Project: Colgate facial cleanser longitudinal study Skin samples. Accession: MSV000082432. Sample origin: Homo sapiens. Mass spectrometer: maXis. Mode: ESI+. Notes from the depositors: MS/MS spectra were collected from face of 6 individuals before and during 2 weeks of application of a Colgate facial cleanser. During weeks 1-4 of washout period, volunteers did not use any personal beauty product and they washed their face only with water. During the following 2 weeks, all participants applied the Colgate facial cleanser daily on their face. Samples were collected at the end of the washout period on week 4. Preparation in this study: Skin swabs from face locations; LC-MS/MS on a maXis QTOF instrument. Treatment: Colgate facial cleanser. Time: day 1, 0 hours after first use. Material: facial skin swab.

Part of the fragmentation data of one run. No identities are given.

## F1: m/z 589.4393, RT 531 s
mz=115.0754 | I=1815; mz=115.1105 | I=6787; mz=117.0901 | I=6997; mz=118.0919 | I=1401; mz=173.1532 | I=10000; mz=174.1562 | I=1667; mz=175.1339 | I=9346; mz=231.1945 | I=1396; mz=233.1748 | I=5942; mz=589.4417 | I=1493

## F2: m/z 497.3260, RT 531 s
mz=95.0868 | I=1514; mz=101.0504 | I=1428; mz=150.0567 | I=1385; mz=151.1208 | I=1300; mz=217.1127 | I=1663; mz=238.1679 | I=1322; mz=242.1710 | I=1322; mz=243.1295 | I=2196; mz=331.1212 | I=1215; mz=497.3197 | I=10000

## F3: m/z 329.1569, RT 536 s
mz=139.0757 | I=418; mz=184.0658 | I=1036; mz=197.0767 | I=1693; mz=198.0835 | I=876; mz=252.7538 | I=359; mz=268.0732 | I=618; mz=275.1996 | I=1274; mz=291.1604 | I=1614; mz=309.2743 | I=1215; mz=329.1551 | I=10000

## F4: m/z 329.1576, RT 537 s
mz=97.0709 | I=7849; mz=105.0597 | I=6774; mz=121.0711 | I=8817; mz=122.0838 | I=10000; mz=137.0537 | I=6452; mz=183.0664 | I=6452; mz=239.1236 | I=6452; mz=255.1260 | I=6989; mz=270.2665 | I=8065; mz=327.1779 | I=8172

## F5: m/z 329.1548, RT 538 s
mz=86.0998 | I=10000; mz=97.0622 | I=5804; mz=137.0595 | I=7095; mz=140.0786 | I=7847; mz=169.1242 | I=6667; mz=255.1854 | I=6127; mz=279.2289 | I=7206; mz=280.2307 | I=4624; mz=281.9039 | I=9461; mz=293.1834 | I=7206

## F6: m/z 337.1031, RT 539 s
mz=107.0848 | I=1077; mz=177.1560 | I=808; mz=181.0812 | I=842; mz=245.2257 | I=1077; mz=283.1943 | I=786; mz=303.3032 | I=999; mz=321.2790 | I=673; mz=321.3163 | I=1077; mz=335.1782 | I=1279; mz=337.1029 | I=10000

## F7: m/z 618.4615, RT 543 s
mz=99.0796 | I=1295; mz=115.1112 | I=5591; mz=117.0902 | I=6367; mz=173.1530 | I=10000; mz=174.1563 | I=1473; mz=175.1323 | I=7393; mz=176.1360 | I=1094; mz=231.1957 | I=1632; mz=233.1737 | I=4497; mz=291.2215 | I=1801

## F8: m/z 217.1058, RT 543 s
mz=99.0681 | I=454; mz=177.0884 | I=1627; mz=217.1048 | I=10000

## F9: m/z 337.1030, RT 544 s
mz=109.1007 | I=1192; mz=119.0862 | I=1458; mz=163.1408 | I=1281; mz=173.0822 | I=1611; mz=177.0819 | I=1458; mz=251.0852 | I=1479; mz=281.1589 | I=1126; mz=303.2936 | I=1434; mz=335.2108 | I=1126; mz=337.1004 | I=10000

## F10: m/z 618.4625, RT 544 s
mz=115.1108 | I=8013; mz=117.0900 | I=10000; mz=173.1528 | I=8501; mz=174.1555 | I=1142; mz=175.1325 | I=8569; mz=231.1956 | I=1339; mz=233.1751 | I=6499; mz=234.1792 | I=1129; mz=291.2180 | I=3247; mz=349.2605 | I=1696

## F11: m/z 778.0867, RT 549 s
mz=157.1223 | I=955; mz=175.1349 | I=1271; mz=225.9271 | I=884; mz=291.2205 | I=975; mz=295.2630 | I=10000; mz=296.2724 | I=1148; mz=331.2076 | I=884; mz=693.9911 | I=9199; mz=736.0352 | I=1697; mz=778.0841 | I=2734

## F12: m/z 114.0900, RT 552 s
mz=93.9528 | I=1576; mz=114.0913 | I=10000

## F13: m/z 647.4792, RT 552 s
mz=101.0961 | I=1136; mz=115.0733 | I=1014; mz=115.1101 | I=6099; mz=117.0900 | I=8398; mz=173.1522 | I=8750; mz=174.1547 | I=1948; mz=175.1320 | I=10000; mz=231.1963 | I=1434; mz=233.1730 | I=5825; mz=291.2173 | I=1766

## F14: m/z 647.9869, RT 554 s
mz=115.0759 | I=1375; mz=115.1114 | I=7119; mz=117.0903 | I=10000; mz=118.0940 | I=992; mz=173.1530 | I=7817; mz=175.1327 | I=6577; mz=231.1951 | I=1554; mz=233.1745 | I=4595; mz=291.2154 | I=1976; mz=349.2563 | I=1775

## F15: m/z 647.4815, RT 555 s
mz=115.0742 | I=1138; mz=115.1098 | I=4519; mz=117.0896 | I=10000; mz=118.0931 | I=955; mz=173.1519 | I=9834; mz=175.1315 | I=5439; mz=231.1940 | I=1498; mz=233.1723 | I=4211; mz=291.2153 | I=2142; mz=349.2566 | I=1399

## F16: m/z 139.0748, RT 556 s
mz=138.0624 | I=1212; mz=138.1066 | I=1624; mz=139.0742 | I=10000; mz=139.0952 | I=3738

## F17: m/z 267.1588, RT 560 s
mz=107.0760 | I=1958; mz=123.0771 | I=4756; mz=173.0988 | I=1678; mz=185.1190 | I=1643; mz=209.0266 | I=1853; mz=209.1123 | I=4546; mz=233.1152 | I=1958; mz=239.1442 | I=3323; mz=249.2268 | I=1224; mz=267.1561 | I=10000

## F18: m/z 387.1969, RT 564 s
mz=111.1144 | I=1152; mz=135.1072 | I=1309; mz=138.0605 | I=1256; mz=237.1512 | I=1754; mz=251.1308 | I=1204; mz=299.0559 | I=1832; mz=312.1983 | I=1309; mz=329.1688 | I=1832; mz=385.2539 | I=1990; mz=387.1955 | I=10000

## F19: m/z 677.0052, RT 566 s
mz=115.0731 | I=1477; mz=115.1111 | I=7485; mz=117.0905 | I=9370; mz=173.1528 | I=10000; mz=174.1566 | I=1392; mz=175.1320 | I=8154; mz=176.1336 | I=1021; mz=231.1938 | I=1759; mz=233.1747 | I=5283; mz=291.2185 | I=2318

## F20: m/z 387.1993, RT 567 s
mz=84.0420 | I=2235; mz=123.0808 | I=2197; mz=124.0872 | I=2842; mz=169.0858 | I=2500; mz=211.1353 | I=2462; mz=293.2067 | I=2690; mz=343.2016 | I=2878; mz=385.1883 | I=2386; mz=385.2543 | I=3181; mz=387.2036 | I=10000

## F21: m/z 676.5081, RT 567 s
mz=101.0961 | I=1370; mz=115.1103 | I=6709; mz=117.0899 | I=7646; mz=173.1528 | I=10000; mz=174.1558 | I=1487; mz=175.1319 | I=6982; mz=231.1941 | I=2092; mz=233.1737 | I=5474; mz=291.2163 | I=2581; mz=349.2590 | I=1238

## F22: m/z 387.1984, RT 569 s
mz=97.0633 | I=2676; mz=169.2130 | I=1705; mz=171.1058 | I=2374; mz=223.0585 | I=2140; mz=246.0923 | I=2610; mz=300.0935 | I=1705; mz=304.2982 | I=1538; mz=385.1692 | I=1538; mz=385.2154 | I=1772; mz=387.2028 | I=10000

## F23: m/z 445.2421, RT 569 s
mz=88.0765 | I=1428; mz=139.0802 | I=1453; mz=157.0468 | I=1066; mz=163.1534 | I=1428; mz=181.1237 | I=2252; mz=211.1676 | I=1138; mz=219.1037 | I=1114; mz=225.0396 | I=1694; mz=443.3264 | I=2058; mz=445.2419 | I=10000

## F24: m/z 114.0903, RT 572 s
mz=87.0889 | I=1584; mz=114.0906 | I=10000

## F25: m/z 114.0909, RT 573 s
mz=96.0796 | I=413; mz=114.0911 | I=10000

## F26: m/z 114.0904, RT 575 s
mz=113.0638 | I=2319; mz=114.0540 | I=1521; mz=114.0905 | I=10000; mz=114.3978 | I=387

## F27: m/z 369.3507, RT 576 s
mz=95.0834 | I=2030; mz=124.0871 | I=1370; mz=147.1133 | I=2162; mz=151.1503 | I=2046; mz=161.1288 | I=1848; mz=175.1469 | I=1732; mz=193.1990 | I=1105; mz=247.2334 | I=1221; mz=355.0584 | I=1552; mz=369.3460 | I=10000

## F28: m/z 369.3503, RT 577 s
mz=107.0817 | I=809; mz=109.1001 | I=1462; mz=135.1133 | I=1561; mz=149.1317 | I=722; mz=161.1304 | I=1060; mz=175.1443 | I=821; mz=187.1514 | I=728; mz=189.1557 | I=862; mz=233.2254 | I=1311; mz=369.3468 | I=10000

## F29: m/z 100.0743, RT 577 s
mz=99.0420 | I=1887; mz=100.0720 | I=10000; mz=100.3959 | I=397

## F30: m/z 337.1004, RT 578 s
mz=99.0446 | I=1577; mz=111.0428 | I=1432; mz=179.1055 | I=1411; mz=256.0696 | I=1079; mz=267.1516 | I=1411; mz=291.1920 | I=1473; mz=321.3148 | I=1058; mz=335.1052 | I=1722; mz=335.1729 | I=2676; mz=337.1016 | I=10000

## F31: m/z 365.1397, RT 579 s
mz=131.0704 | I=4124; mz=198.1497 | I=4873; mz=257.1813 | I=8372; mz=261.1143 | I=5874; mz=285.2219 | I=5373; mz=311.1700 | I=10000; mz=361.1536 | I=6374; mz=363.1466 | I=9245; mz=363.3051 | I=4873; mz=363.3280 | I=6247

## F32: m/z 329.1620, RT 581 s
mz=97.0680 | I=8148; mz=113.0656 | I=8691; mz=123.0672 | I=8148; mz=143.0739 | I=9021; mz=169.0879 | I=5433; mz=177.1342 | I=7064; mz=181.0924 | I=6085; mz=255.1142 | I=10000; mz=309.2392 | I=5651; mz=327.1642 | I=5433

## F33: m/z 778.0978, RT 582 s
mz=115.1148 | I=1813; mz=117.0896 | I=2510; mz=157.1213 | I=1753; mz=243.9269 | I=1813; mz=281.2462 | I=5239; mz=381.1901 | I=1514; mz=561.9679 | I=2271; mz=693.9877 | I=10000; mz=736.0331 | I=2629; mz=737.0056 | I=2052

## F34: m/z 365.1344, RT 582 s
mz=99.0355 | I=2113; mz=113.0569 | I=1887; mz=119.0966 | I=1465; mz=157.0837 | I=1775; mz=223.1396 | I=2000; mz=286.2278 | I=2253; mz=310.2491 | I=1493; mz=336.2661 | I=1409; mz=363.1657 | I=1409; mz=365.1319 | I=10000

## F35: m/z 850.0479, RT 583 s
mz=101.0948 | I=1189; mz=115.1110 | I=1974; mz=117.0899 | I=2484; mz=173.1519 | I=4785; mz=175.1253 | I=1934; mz=234.1734 | I=1201; mz=291.2140 | I=1804; mz=808.0046 | I=10000; mz=809.0069 | I=2771; mz=850.0432 | I=4746

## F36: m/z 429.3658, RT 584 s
mz=100.0808 | I=1848; mz=110.1020 | I=2174; mz=149.0928 | I=2717; mz=153.1247 | I=2283; mz=163.0743 | I=2039; mz=163.1179 | I=3586; mz=165.0910 | I=10000; mz=205.1666 | I=1820; mz=395.1438 | I=2119; mz=427.3267 | I=2445

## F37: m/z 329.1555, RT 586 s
mz=113.0573 | I=1207; mz=164.1133 | I=1355; mz=174.0122 | I=1281; mz=195.0978 | I=2045; mz=209.1619 | I=2686; mz=223.1155 | I=2069; mz=271.1382 | I=1331; mz=279.2401 | I=1428; mz=311.1898 | I=1331; mz=329.1544 | I=10000

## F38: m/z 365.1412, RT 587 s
mz=99.0469 | I=2832; mz=115.1142 | I=3187; mz=125.0858 | I=3406; mz=175.1316 | I=2345; mz=193.0866 | I=3673; mz=193.1287 | I=3054; mz=231.1029 | I=2389; mz=251.1873 | I=4425; mz=363.1673 | I=3009; mz=365.1417 | I=10000

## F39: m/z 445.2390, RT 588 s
mz=127.1385 | I=8932; mz=154.0883 | I=9334; mz=171.1344 | I=8667; mz=193.0721 | I=7202; mz=257.1549 | I=6668; mz=277.1723 | I=8001; mz=285.1327 | I=10000; mz=305.1682 | I=6933; mz=363.3313 | I=7736; mz=389.2971 | I=8800

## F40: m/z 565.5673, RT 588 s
mz=215.1596 | I=2119; mz=281.2897 | I=2092; mz=282.2705 | I=5571; mz=285.2606 | I=1930; mz=299.3168 | I=3262; mz=309.3168 | I=3723; mz=310.3034 | I=10000; mz=310.3709 | I=2445; mz=327.3295 | I=2201; mz=565.5593 | I=6846

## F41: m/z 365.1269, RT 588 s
mz=99.0352 | I=4710; mz=111.0399 | I=6198; mz=147.1171 | I=5701; mz=151.1059 | I=4216; mz=185.1276 | I=5617; mz=219.0011 | I=4626; mz=220.9910 | I=5287; mz=305.1378 | I=5454; mz=307.0663 | I=5454; mz=363.1733 | I=10000

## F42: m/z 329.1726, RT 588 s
mz=99.0758 | I=5716; mz=111.0816 | I=7251; mz=159.0274 | I=10000; mz=169.0876 | I=8683; mz=183.0664 | I=6156; mz=195.1113 | I=7365; mz=197.0845 | I=6922; mz=224.0937 | I=6267; mz=275.1477 | I=7036; mz=327.1314 | I=8132

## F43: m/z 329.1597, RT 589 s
mz=98.9821 | I=1539; mz=109.0972 | I=1316; mz=111.0457 | I=972; mz=111.0761 | I=1031; mz=196.0104 | I=942; mz=198.0865 | I=1271; mz=251.1255 | I=1076; mz=263.2327 | I=1226; mz=279.1545 | I=1031; mz=329.1552 | I=10000

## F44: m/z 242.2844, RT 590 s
mz=123.1411 | I=504; mz=162.0732 | I=2354; mz=200.2014 | I=1737; mz=242.2867 | I=10000

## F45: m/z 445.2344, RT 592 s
mz=118.0802 | I=7884; mz=137.0670 | I=8310; mz=138.0594 | I=9292; mz=139.1084 | I=7603; mz=227.0384 | I=6899; mz=227.1035 | I=7466; mz=307.1560 | I=10000; mz=321.1238 | I=7884; mz=345.1858 | I=7321; mz=353.2327 | I=7747

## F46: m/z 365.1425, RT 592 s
mz=98.0678 | I=566; mz=124.0491 | I=525; mz=162.0602 | I=674; mz=209.0740 | I=599; mz=259.2377 | I=641; mz=305.0965 | I=583; mz=346.2457 | I=500; mz=363.1677 | I=1307; mz=363.2451 | I=816; mz=365.1375 | I=10000

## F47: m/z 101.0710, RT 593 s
mz=100.0616 | I=1044; mz=100.0802 | I=2156; mz=101.0708 | I=10000

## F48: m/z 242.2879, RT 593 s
mz=165.1688 | I=10000; mz=185.1518 | I=5881; mz=219.9754 | I=5412

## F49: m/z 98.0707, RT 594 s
mz=98.0692 | I=10000

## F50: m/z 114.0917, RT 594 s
mz=113.0716 | I=1842; mz=113.1080 | I=2000; mz=114.0924 | I=10000

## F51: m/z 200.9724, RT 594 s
mz=137.9593 | I=1676; mz=138.9739 | I=494; mz=174.9980 | I=879; mz=182.9732 | I=1813; mz=200.9706 | I=10000

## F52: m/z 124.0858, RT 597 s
mz=90.9424 | I=327; mz=98.9605 | I=280; mz=111.9001 | I=88; mz=115.9634 | I=430; mz=116.9656 | I=622; mz=117.9534 | I=321; mz=124.0842 | I=10000

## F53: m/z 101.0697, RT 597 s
mz=79.9907 | I=765; mz=90.9488 | I=800; mz=101.0708 | I=10000

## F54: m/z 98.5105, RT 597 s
mz=78.9967 | I=1202; mz=87.0046 | I=10000; mz=87.9996 | I=9873; mz=89.9366 | I=3101; mz=90.9480 | I=4241; mz=92.9498 | I=4495; mz=96.0091 | I=2025

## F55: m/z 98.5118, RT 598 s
mz=78.0028 | I=1185; mz=87.0043 | I=10000; mz=90.9481 | I=751; mz=96.0103 | I=9097; mz=97.0079 | I=2588

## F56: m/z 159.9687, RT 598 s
mz=96.9651 | I=1232; mz=97.9705 | I=1069; mz=113.0552 | I=1160; mz=113.9628 | I=507; mz=119.0930 | I=1051; mz=120.9551 | I=978; mz=131.9780 | I=1377; mz=135.9595 | I=1033; mz=141.9630 | I=815; mz=159.9648 | I=10000

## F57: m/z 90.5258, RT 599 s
mz=78.9997 | I=2991; mz=86.9992 | I=10000; mz=88.0049 | I=5938

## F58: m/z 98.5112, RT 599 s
mz=77.9981 | I=892; mz=81.9365 | I=1812; mz=87.0041 | I=10000; mz=90.9452 | I=699; mz=96.0116 | I=931; mz=97.0101 | I=2561
